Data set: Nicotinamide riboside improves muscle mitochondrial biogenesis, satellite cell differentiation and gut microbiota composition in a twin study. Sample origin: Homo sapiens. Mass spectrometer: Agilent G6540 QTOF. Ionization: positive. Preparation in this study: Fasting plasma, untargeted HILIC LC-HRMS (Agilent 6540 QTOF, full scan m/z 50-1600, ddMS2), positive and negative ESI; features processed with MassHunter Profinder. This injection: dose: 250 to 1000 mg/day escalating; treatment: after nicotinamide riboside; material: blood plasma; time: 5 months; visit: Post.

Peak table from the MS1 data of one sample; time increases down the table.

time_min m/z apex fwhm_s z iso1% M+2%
11.71 306.283 3.9e2 5 - - -
11.72 280.238 5.7e2 8 - - -
11.72 272.260 5.7e2 4 - - -
11.72 454.369 5.2e2 6 - - -
11.72 318.025 3.7e2 12 - - -
11.73 300.201 7.1e2 48 - - -
11.73 151.131 4.3e2 4 - - -
11.73 184.136 3.9e2 5 - - -
11.73 165.112 3.8e2 7 - - -
11.74 547.404 6.2e2 7 - - -
11.74 153.138 4.7e2 9 - - -
11.74 453.346 4.4e2 23 - - -
11.74 254.175 4.2e2 12 - - -
11.74 183.106 4.2e2 9 - - -
11.74 150.076 4.0e2 4 - - -
11.74 225.122 3.8e2 7 - - -
11.75 169.087 5.3e2 12 - - -
11.75 142.123 4.7e2 9 - - -
11.75 172.096 4.4e2 4 - - -
11.75 676.677 4.2e2 26 - - -
11.76 283.177 6.7e2 6 - - -
11.76 547.397 5.5e2 8 - - -
11.76 230.175 4.6e2 14 - - -
11.76 229.123 3.9e2 2 - - -
11.76 563.466 3.9e2 30 - - -
11.77 440.382 6.4e2 23 - - -
11.77 133.078 5.8e2 12 - - -
11.78 615.484 9.4e2 8 - - -
11.78 372.346 7.4e2 6 - - -
11.79 199.180 7.1e2 12 - - -
11.79 226.123 5.4e2 9 - - -
11.79 352.322 5.4e2 8 - - -
11.79 256.176 5.2e2 5 - - -
11.79 344.232 3.8e2 4 - - -
11.80 193.142 9.2e2 15 - - -
11.80 213.146 7.5e2 9 - - -
11.80 111.056 6.4e2 6 - - -
11.80 343.297 5.2e2 14 - - -
11.80 196.127 4.5e2 6 - - -
11.80 200.200 3.8e2 6 - - -
